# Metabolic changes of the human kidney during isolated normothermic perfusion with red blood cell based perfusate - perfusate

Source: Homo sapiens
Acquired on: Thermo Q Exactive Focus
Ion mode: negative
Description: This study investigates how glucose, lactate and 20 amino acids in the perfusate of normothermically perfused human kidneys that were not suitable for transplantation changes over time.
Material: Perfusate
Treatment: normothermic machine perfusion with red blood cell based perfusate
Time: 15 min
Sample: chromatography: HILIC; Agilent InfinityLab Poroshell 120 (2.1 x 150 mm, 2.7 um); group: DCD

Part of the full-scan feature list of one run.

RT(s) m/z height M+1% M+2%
122 300.376 7.7e4 - -
122 384.007 7.3e4 - -
122 397.480 6.7e4 - -
122 110.899 6.4e4 - -
122 117.983 5.8e4 - -
122 223.170 5.4e4 - -
122 231.921 4.1e4 - -
122 302.984 3.5e4 - -
122 382.010 2.8e5 - -
122 241.012 2.4e5 - -
122 185.154 1.7e5 - -
122 70.946 1.2e5 - -
122 97.965 9.4e4 - -
122 248.080 9.2e4 - -
122 154.881 7.9e4 - -
122 238.343 6.4e4 - -
122 208.845 6.4e4 - -
122 228.963 5.8e4 - -
122 224.007 5.7e4 - -
122 193.979 5.1e4 - -
122 212.839 4.1e4 - -
122 266.187 1.5e5 - -
122 269.212 1.0e5 - -
122 197.154 8.8e4 - -
122 439.969 8.1e4 - -
122 183.139 7.3e4 - -
122 169.007 7.1e4 - -
122 295.227 5.7e4 - -
122 251.945 3.9e4 - -
123 163.896 1.0e5 - -
123 437.972 9.2e4 - -
123 243.009 8.7e4 - -
123 161.935 8.5e4 - -
123 205.035 4.6e4 - -
123 169.834 1.3e5 - -
123 161.108 1.3e5 - -
123 223.098 1.1e5 - -
123 357.938 3.7e4 - -
123 311.223 2.4e5 28 -
123 241.085 1.3e5 - -
123 299.259 1.1e5 - -
123 155.108 9.8e4 - -
123 159.076 9.6e4 - -
123 71.013 5.2e4 - -
123 208.789 5.0e4 - -
123 205.160 2.2e5 - -
123 329.152 1.7e5 - -
123 116.010 9.3e4 - -
123 194.093 8.9e4 - -
123 155.866 8.6e4 - -
123 144.014 8.5e4 - -
123 142.209 8.3e4 - -
123 136.878 7.6e4 - -
123 235.120 6.6e4 - -
124 189.140 1.4e5 - -
124 141.868 1.4e5 - -
124 277.202 1.3e5 - -
124 136.899 1.2e5 - -
124 167.836 1.1e5 - -
124 193.108 1.0e5 - -
124 164.091 9.9e4 - -
124 329.233 8.6e4 - -
124 244.155 7.2e4 - -
124 211.134 6.2e4 - -
124 142.693 5.8e4 - -
124 214.071 2.8e5 - -
124 416.156 2.5e5 29 -
124 125.097 1.2e5 - -
124 169.834 1.2e5 - -
124 201.122 1.1e5 - -
124 271.228 1.1e5 - -
124 215.165 1.0e5 - -
124 433.087 8.9e4 - -
124 227.129 6.6e4 - -
124 258.921 6.5e4 - -
124 331.149 6.4e4 - -
124 126.905 5.5e4 - -
124 266.804 4.6e4 - -
124 211.095 2.0e5 - -
124 329.922 1.5e5 - -
124 331.919 1.4e5 - -
124 305.198 1.3e5 - -
124 196.903 1.2e5 - -
124 158.956 1.1e5 - -
124 319.152 8.6e4 - -
124 575.466 7.2e4 - -
124 135.093 7.0e4 - -
124 432.151 6.1e4 - -
124 257.176 5.7e4 - -
124 356.171 5.6e4 - -
124 130.096 5.1e4 - -
125 161.108 1.5e5 - -
125 123.902 1.3e5 - -
125 153.868 1.3e5 - -
125 325.200 7.0e4 - -
125 189.113 2.2e5 - -
125 242.176 1.6e5 - -
125 138.875 1.1e5 - -
125 435.085 9.8e4 - -
125 136.878 9.2e4 - -
125 333.131 4.4e4 - -
125 185.118 1.8e5 - -
125 595.494 1.7e5 52 -
125 246.117 1.1e5 - -
125 213.149 7.9e4 - -
125 140.872 6.9e4 - -
125 113.097 5.0e4 - -
125 217.061 4.7e4 - -
125 127.076 4.2e4 - -
126 191.858 5.6e4 - -
126 445.332 3.7e4 - -
126 138.019 8.3e4 - -
126 221.082 9.7e4 - -
126 208.845 5.6e4 - -
126 191.108 5.2e4 - -
126 173.118 5.0e4 - -
126 447.347 3.8e4 - -
126 226.966 3.6e4 - -
126 447.134 3.5e4 - -
126 185.082 3.1e4 - -
127 192.911 1.2e5 - -
127 593.478 8.9e4 - -
127 167.108 3.4e4 - -
127 127.001 6.6e4 - -
127 256.994 4.2e4 - -
127 233.918 3.1e4 - -
127 161.108 9.0e4 - -
127 420.157 5.9e4 - -
127 176.058 4.5e4 - -
127 154.881 4.0e4 - -
127 199.035 3.7e4 - -
128 142.020 1.1e5 - -
128 156.005 4.1e4 - -
128 161.914 7.3e4 - -
129 101.061 2.0e5 - -
129 162.932 3.1e4 - -
129 228.963 3.5e4 - -
130 118.969 5.2e4 - -
130 183.934 3.2e4 - -
130 167.837 5.7e4 - -
130 201.113 4.6e4 - -
131 156.999 5.3e4 - -
131 125.900 3.6e4 - -
131 159.049 3.2e4 - -
133 125.900 3.4e4 - -
134 137.072 4.3e4 - -
134 161.108 7.9e4 - -
134 396.113 5.4e4 - -
135 316.890 1.0e5 - -
135 279.960 4.0e4 - -
135 201.983 3.7e4 - -
135 162.934 4.1e4 - -
135 74.033 3.2e4 - -
138 125.900 3.4e4 - -
138 143.063 3.4e4 - -
139 116.080 1.3e5 - -
139 168.999 5.9e4 - -
139 85.029 3.5e4 - -
140 204.976 3.6e4 - -
142 204.942 3.7e4 - -
144 162.934 4.1e4 - -
144 143.154 3.2e4 - -
145 161.108 6.8e4 - -
146 197.031 3.8e4 - -
152 162.934 3.0e4 - -
152 343.025 9.3e4 - -
157 390.140 2.7e5 - -
159 278.153 4.3e4 - -
160 159.049 3.2e4 - -
160 392.137 9.1e4 16 -
160 177.128 8.5e4 - -
160 272.063 7.3e4 - -
160 196.082 3.8e4 - -
161 197.076 1.3e5 - -
164 326.048 3.8e4 - -
165 249.063 3.9e4 - -
167 162.934 3.3e4 - -
167 151.061 2.0e5 7 -
170 171.004 6.1e4 - -
173 198.934 7.6e4 - -
173 229.994 3.4e4 - -
173 236.096 3.0e4 - -
173 294.939 3.4e4 - -
173 127.017 3.2e4 - -
174 124.991 2.2e5 - -
174 88.012 5.3e4 - -
174 239.021 4.3e4 - -
174 230.990 1.2e5 - -
174 216.961 8.5e4 - -
174 174.861 4.1e4 - -
175 162.934 3.1e4 - -
175 232.987 4.8e4 - -
180 313.134 7.8e4 - -
181 122.033 4.3e4 - -
182 174.059 7.6e4 - -
183 134.990 3.2e4 - -
183 141.011 3.4e4 - -
184 351.107 1.3e5 - -
184 243.062 8.4e4 - -
185 837.001 3.4e4 - -
